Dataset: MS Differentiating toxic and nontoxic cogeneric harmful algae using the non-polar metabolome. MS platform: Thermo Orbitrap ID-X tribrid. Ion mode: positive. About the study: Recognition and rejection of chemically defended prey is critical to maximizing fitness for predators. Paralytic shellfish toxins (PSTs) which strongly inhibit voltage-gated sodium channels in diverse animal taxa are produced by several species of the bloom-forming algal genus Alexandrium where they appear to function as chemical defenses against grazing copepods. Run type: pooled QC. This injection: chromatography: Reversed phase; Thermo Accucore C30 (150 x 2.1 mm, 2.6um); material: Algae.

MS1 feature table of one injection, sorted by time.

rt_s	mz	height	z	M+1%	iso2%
411	764.640	1.2e6	1	62	86
411	640.588	1.1e6	-	-	-
411	1008.309	1.1e6	1	87	55
412	889.632	3.3e6	1	52	23
412	934.749	3.3e6	-	-	-
412	935.753	3.1e6	1	33	-
412	537.572	3.0e6	1	36	-
412	912.708	2.5e6	1	82	-
412	638.692	1.6e6	1	37	-
412	1218.366	1.1e6	1	70	56
412	1176.901	9.8e5	1	79	-
412	1021.305	9.6e5	1	90	67
412	910.750	9.0e5	-	-	-
412	834.682	7.6e5	1	63	-
412	904.761	7.5e5	1	61	-
412	870.740	7.1e5	1	56	-
412	796.703	7.0e5	-	-	-
412	832.703	6.5e5	-	-	-
412	860.698	6.4e5	-	-	-
412	1026.776	2.8e6	1	83	28
412	1661.519	1.8e6	1	106	80
412	872.677	1.5e6	1	78	-
412	1660.518	1.1e6	-	-	-
412	1196.834	8.1e5	1	95	-
412	1537.190	6.4e5	-	-	-
412	1024.854	6.4e5	-	-	-
413	1851.350	1.1e6	1	128	95
413	990.755	1.0e6	1	87	-
413	1801.335	9.1e5	1	108	81
413	1308.913	7.4e5	1	67	-
413	977.742	6.1e5	-	-	-
413	946.692	1.4e6	1	55	-
413	1146.817	1.2e6	1	84	100
413	846.661	1.0e6	1	72	-
413	1096.802	8.8e5	1	89	-
413	898.750	6.1e5	-	-	-
413	656.583	5.6e5	-	-	-
413	976.797	5.4e5	-	-	-
414	850.713	3.7e6	1	59	14
414	882.719	3.1e6	1	64	-
414	1022.754	3.0e6	1	60	23
414	876.729	2.5e6	1	44	23
414	820.646	2.0e6	1	70	-
414	826.714	1.9e6	1	42	-
414	640.624	1.5e6	1	54	-
414	1749.304	1.5e6	1	145	97
414	570.546	1.5e6	-	-	-
414	1647.257	1.4e6	1	110	72
414	960.764	1.0e6	-	-	-
414	553.519	1.0e6	-	-	-
414	1178.865	7.9e5	1	45	-
414	874.691	7.6e5	-	-	-
414	1755.262	7.1e5	1	89	-
414	928.797	6.0e5	-	-	-
414	541.425	5.7e5	-	-	-
414	1423.431	5.5e5	-	-	-
414	842.687	5.4e5	1	74	-
414	1352.352	4.6e6	1	131	-
414	592.676	1.7e6	1	37	-
414	928.739	1.1e6	1	64	-
414	942.755	8.3e5	-	-	-
415	984.765	3.9e6	1	71	27
415	830.688	1.9e6	1	77	-
415	1166.865	1.1e6	1	58	-
415	479.392	1.1e6	-	-	-
415	890.688	8.4e5	1	66	-
415	770.630	6.4e5	-	-	-
415	493.408	6.1e5	-	-	-
415	908.734	2.8e6	1	63	18
415	937.689	1.2e6	1	82	34
415	978.812	8.4e5	-	-	-
415	900.765	6.9e5	-	-	-
415	989.721	5.4e5	1	80	-
416	1002.812	1.5e6	1	67	-
416	1010.781	1.1e6	1	81	-
416	1016.828	8.7e5	1	62	-
416	1694.493	5.4e5	1	73	-
416	901.584	2.2e6	1	68	19
416	980.770	1.9e6	1	64	-
416	744.593	1.8e6	1	46	-
416	1735.537	1.8e6	1	93	102
416	1178.917	1.4e6	1	84	35
416	994.786	1.1e6	1	79	-
416	915.648	1.0e6	1	66	-
416	1734.536	8.8e5	-	-	-
416	1691.469	7.3e5	1	162	-
416	1002.775	6.2e5	1	69	-
417	900.729	4.7e6	1	63	-
417	954.755	3.2e6	1	64	-
417	968.770	2.2e6	1	64	-
417	834.718	1.9e6	1	50	-
417	1192.881	1.9e6	1	77	28
417	889.632	1.7e6	1	67	-
417	898.692	1.6e6	-	-	-
417	860.734	1.1e6	1	71	-
417	780.629	8.8e5	1	73	-
417	1008.765	7.7e5	-	-	-
417	1052.828	7.3e5	1	70	-
417	905.684	6.9e5	1	71	-
417	794.687	6.0e5	1	68	-
418	872.677	2.0e6	1	50	-
418	1292.385	6.2e5	1	101	96
418	973.711	6.1e5	-	-	-
418	972.708	6.0e5	-	-	-
418	996.823	5.5e5	1	76	-
418	1006.786	4.6e6	1	76	-
418	1030.786	4.3e6	1	83	29
418	1044.802	3.5e6	1	72	-
418	1020.802	3.0e6	1	83	-
418	965.663	2.9e6	1	76	27
418	982.750	2.2e6	1	80	-
418	941.663	2.2e6	1	66	-
418	988.739	2.1e6	-	-	-
418	964.739	2.0e6	1	67	-
418	946.771	1.9e6	1	68	-
418	899.695	1.7e6	-	-	-
418	1095.323	1.4e6	1	87	56
418	810.719	7.5e5	1	53	-
418	1107.324	6.8e5	1	57	-
418	976.818	6.8e5	-	-	-
418	768.671	6.4e5	1	67	-
418	886.745	6.4e5	-	-	-
418	1066.843	5.9e5	1	64	-
419	948.708	3.7e6	1	78	27
419	833.706	1.9e6	-	-	-
419	1082.328	1.7e6	1	98	61
419	1016.849	1.5e6	1	79	-
419	1031.868	7.1e5	-	-	-
419	746.630	6.0e5	-	-	-
419	1313.048	5.6e5	1	122	-
419	839.616	4.0e6	1	63	23
419	959.753	3.5e6	-	-	-
419	626.608	3.3e6	1	35	10
419	862.692	2.9e6	1	64	25
419	952.760	1.7e6	-	-	-
419	1218.948	1.6e6	1	80	38
419	931.700	1.2e6	-	-	-
419	918.582	1.2e6	-	-	-
419	652.624	6.0e5	-	-	-
420	1426.371	2.3e6	1	138	-
420	810.661	1.1e6	1	74	-
420	878.745	1.0e6	-	-	-
420	1010.781	9.6e5	-	-	-
420	1030.865	6.5e5	-	-	-
420	889.689	6.2e5	-	-	-
420	884.734	3.9e6	1	65	-
420	822.661	1.9e6	1	39	-
420	917.579	1.2e6	-	-	-
420	892.703	1.0e6	1	63	-
420	930.755	9.2e5	-	-	-
420	837.658	8.8e5	1	75	-
420	868.703	8.6e5	-	-	-
420	747.608	7.6e5	-	-	-
420	879.785	7.3e5	-	-	-
420	986.782	7.0e5	1	61	-
420	913.769	6.7e5	-	-	-
420	839.674	5.9e5	-	-	-
420	848.675	5.4e5	-	-	-
421	958.750	4.3e6	-	-	-
421	910.750	4.0e6	1	62	15
421	832.703	3.2e6	-	-	-
421	712.588	2.6e6	1	45	-
421	1068.820	2.3e6	1	61	-
421	808.703	1.9e6	1	60	-
421	953.764	1.3e6	-	-	-
421	758.630	1.1e6	-	-	-
421	929.615	9.7e5	1	78	-
421	902.781	9.6e5	1	76	-
421	902.745	9.6e5	-	-	-
421	1808.556	9.6e5	1	131	-
421	695.561	8.9e5	1	43	-
421	992.791	8.6e5	1	77	-
421	1573.967	8.3e5	1	103	44
421	915.705	8.2e5	1	49	-
421	878.781	8.0e5	-	-	-
421	852.729	7.2e5	-	-	-
421	858.719	2.9e6	1	57	17
421	917.663	1.4e6	1	65	-
421	846.661	1.1e6	1	58	-
421	943.758	6.4e5	-	-	-
421	1042.805	5.7e5	1	55	-
421	916.797	5.4e5	-	-	-
422	940.739	1.4e6	1	72	-
422	892.651	1.3e6	-	-	-
422	928.739	1.2e6	1	44	-
422	832.682	5.5e5	-	-	-
423	954.776	4.1e6	1	62	13
423	924.708	3.5e6	1	71	25
423	982.786	2.9e6	1	86	21
423	996.801	1.7e6	1	81	31
423	1158.818	1.1e6	1	64	-
423	1070.817	3.9e6	1	83	-
423	970.786	3.0e6	1	57	21
423	957.774	2.9e6	-	-	-
423	991.679	2.7e6	1	66	-
423	1014.755	2.4e6	-	-	-
423	898.692	2.3e6	-	-	-
423	980.792	1.8e6	1	70	14
423	697.718	1.5e6	1	44	-
423	1606.153	1.4e6	1	108	73
423	918.718	1.2e6	1	61	26
423	952.797	1.1e6	1	79	-
423	872.577	9.1e5	-	-	-
423	959.731	8.8e5	1	47	-
423	876.729	7.9e5	-	-	-
423	1366.403	7.8e5	1	115	83
423	966.812	6.8e5	-	-	-
423	967.815	6.7e5	-	-	-
423	1018.786	5.7e5	1	70	-
424	610.613	4.1e6	1	47	-
424	967.679	3.3e6	1	65	28
424	934.750	3.0e6	-	-	-
424	990.754	2.8e6	1	69	-
424	882.698	1.5e6	1	64	-
424	978.812	9.6e5	1	73	-
424	1932.416	8.0e5	-	-	-
424	711.734	7.7e5	-	-	-
424	1016.761	7.1e5	-	-	-
424	1103.773	5.7e5	1	83	-
424	1399.939	5.7e5	-	-	-
424	1077.758	5.6e5	1	61	-
424	907.758	2.3e6	-	-	-
424	784.645	2.0e6	1	43	-
424	742.635	1.9e6	1	46	-
424	1124.834	1.3e6	1	85	-
424	936.765	1.0e6	-	-	-
424	810.719	8.7e5	1	44	-
424	772.645	7.7e5	-	-	-
424	988.797	5.8e5	1	84	-
424	810.697	5.4e5	-	-	-
425	1056.820	1.7e6	1	86	-
425	1883.575	1.6e6	1	94	93
425	841.632	1.5e6	1	46	16
425	1882.574	7.6e5	-	-	-
425	1250.881	6.0e5	1	92	-
425	815.675	5.5e5	-	-	-
425	1030.806	5.4e5	1	103	-
425	804.672	4.5e6	1	55	13
425	1082.836	3.1e6	1	64	-
425	1050.785	2.3e6	1	53	19
425	920.770	1.9e6	1	68	-
425	986.772	1.2e6	-	-	-
425	716.619	1.1e6	-	-	-
425	958.807	5.9e5	1	52	-
426	1501.390	3.2e6	1	112	76
426	1506.122	2.8e6	1	92	51
426	1500.389	1.9e6	-	-	-
426	894.667	1.6e6	1	34	-
426	973.804	1.6e6	1	43	-
426	938.781	1.3e6	1	84	-
426	717.622	8.9e5	-	-	-
426	862.713	7.1e5	1	46	-
426	1155.327	3.6e6	1	90	94
426	959.789	2.5e6	1	33	-
426	1200.938	1.5e6	1	91	35
426	760.645	1.3e6	1	59	-
426	917.740	1.2e6	-	-	-
426	990.797	1.0e6	1	90	-
426	1156.347	1.0e6	1	77	83
426	1169.343	8.8e5	1	103	76
426	863.674	8.7e5	-	-	-
426	696.614	7.1e5	-	-	-
426	960.765	6.4e5	1	67	-
426	1011.784	5.4e5	-	-	-
427	943.679	4.4e6	1	66	23
427	966.755	3.0e6	1	68	-
427	933.795	5.9e5	-	-	-
427	1096.833	5.5e5	1	102	-
427	909.716	5.4e5	-	-	-
428	904.760	2.6e6	1	62	-
428	878.745	2.3e6	1	63	-
428	642.603	1.9e6	-	-	-
428	643.607	1.7e6	-	-	-
428	1082.817	9.4e5	1	58	34
428	1341.079	8.8e5	1	87	68
428	885.716	8.5e5	-	-	-
428	1910.432	8.0e5	-	-	-
428	647.559	7.7e5	-	-	-
428	864.708	7.3e5	-	-	-
428	1017.694	5.7e5	-	-	-
428	950.838	5.7e5	-	-	-
428	959.653	5.4e5	-	-	-
428	854.745	3.7e6	1	54	17
428	1072.833	3.7e6	1	68	26
428	906.755	2.9e6	-	-	-
428	993.694	2.3e6	1	77	28
428	886.750	1.9e6	-	-	-
428	1016.770	1.7e6	-	-	-
428	950.723	1.5e6	1	67	-
428	859.700	9.1e5	-	-	-
428	1080.823	7.1e5	1	66	-
428	1032.880	6.8e5	-	-	-
428	1000.739	6.2e5	1	92	-
428	908.792	6.0e5	-	-	-
429	1018.865	1.4e6	-	-	-
429	1957.593	8.7e5	1	161	-
429	1033.883	7.5e5	-	-	-
429	1857.396	1.1e6	1	113	76
429	834.718	1.0e6	-	-	-
429	1071.839	6.5e5	-	-	-
429	1832.385	6.4e5	-	-	-
429	1781.365	6.1e5	1	128	-
430	936.765	4.3e6	1	62	24
430	1703.318	2.1e6	1	111	99
430	1096.852	1.8e6	1	82	-
430	865.702	1.1e6	-	-	-
430	982.750	1.0e6	1	71	-
430	912.763	8.7e5	-	-	-
430	1006.843	8.6e5	1	88	-
430	1808.385	8.6e5	1	98	56
430	825.680	8.5e5	-	-	-
430	928.739	8.0e5	1	73	-
430	748.645	6.4e5	-	-	-
430	1070.836	6.0e5	-	-	-
430	1299.032	5.9e5	1	57	-
430	874.692	4.7e6	1	71	26
430	942.754	3.0e6	1	50	-
430	890.704	2.8e6	-	-	-
430	848.677	2.6e6	1	50	-
430	948.786	2.6e6	1	52	25
430	798.661	2.4e6	1	47	-
430	945.610	1.8e6	1	56	-
430	962.781	1.6e6	1	62	-
430	173.448	1.4e6	-	-	-
430	1734.289	1.3e6	1	109	75
430	684.614	1.3e6	1	30	-
430	916.740	1.2e6	-	-	-
430	718.635	1.2e6	1	51	-
430	902.723	8.3e5	1	70	-
430	1020.859	7.3e5	-	-	-
430	1962.590	7.2e5	-	-	-
430	595.472	6.9e5	-	-	-
430	920.734	6.8e5	-	-	-
430	987.784	6.0e5	-	-	-
430	942.776	5.6e5	-	-	-
430	856.740	5.4e5	-	-	-
431	928.760	4.2e6	1	61	-
431	862.749	1.9e6	-	-	-
431	1761.309	1.2e6	1	104	-
431	1457.109	8.8e5	-	-	-
431	746.608	8.3e5	-	-	-
431	1019.868	8.0e5	-	-	-
431	1783.377	7.3e5	1	59	-
431	907.621	6.2e5	-	-	-
431	1709.278	6.0e5	1	49	-
431	1574.408	2.9e6	1	127	-
431	888.765	2.2e6	1	65	-
431	173.449	1.2e6	-	-	-
431	864.765	1.2e6	1	62	-
431	1833.393	7.3e5	1	104	65
431	1024.854	6.8e5	-	-	-
431	1603.000	6.4e5	-	-	-
431	976.760	5.6e5	-	-	-
432	1229.345	3.7e6	1	94	107
432	838.750	1.9e6	1	57	-
432	980.791	1.9e6	1	82	-
432	959.731	1.2e6	1	74	-
432	1234.341	9.7e5	-	-	-
432	933.716	7.9e5	1	45	-
432	861.589	7.7e5	-	-	-
432	1243.361	6.6e5	-	-	-
432	1949.518	6.1e5	-	-	-
432	916.730	3.9e6	-	-	-
432	969.694	2.5e6	1	62	28
432	865.689	9.5e5	1	44	-
432	993.773	9.0e5	-	-	-
432	1230.366	8.7e5	1	95	-
432	1419.137	8.5e5	1	107	-
432	1884.416	7.2e5	-	-	-
433	1019.710	4.4e6	1	83	25
433	1034.817	3.4e6	1	77	44
433	1048.833	3.0e6	1	73	28
433	941.741	2.9e6	-	-	-
433	861.737	1.8e6	-	-	-
433	1245.360	9.6e5	1	71	-
433	1233.365	7.1e5	-	-	-
434	1098.848	4.4e6	1	95	38
434	1960.533	3.4e6	1	191	-
434	1042.786	2.5e6	1	88	-
434	956.783	1.0e6	-	-	-
434	1006.865	8.8e5	1	95	-
434	1244.362	7.0e5	-	-	-
434	912.765	2.7e6	1	78	18
434	843.647	2.7e6	1	52	31
434	866.723	1.8e6	-	-	-
434	992.849	1.6e6	1	65	-
434	926.723	1.5e6	1	77	-
434	1233.343	1.3e6	-	-	-
434	824.677	1.2e6	-	-	-
434	1445.153	8.8e5	1	95	55
434	1501.967	8.2e5	1	80	54
434	1885.426	8.0e5	1	137	-
434	917.721	7.5e5	1	65	-
434	1836.414	7.2e5	1	78	-
434	965.800	6.7e5	1	81	-
434	894.754	6.6e5	1	68	-
434	1683.349	6.1e5	1	115	-
434	1841.370	5.9e5	-	-	-
435	860.734	2.9e6	-	-	-
435	922.771	1.9e6	1	66	29
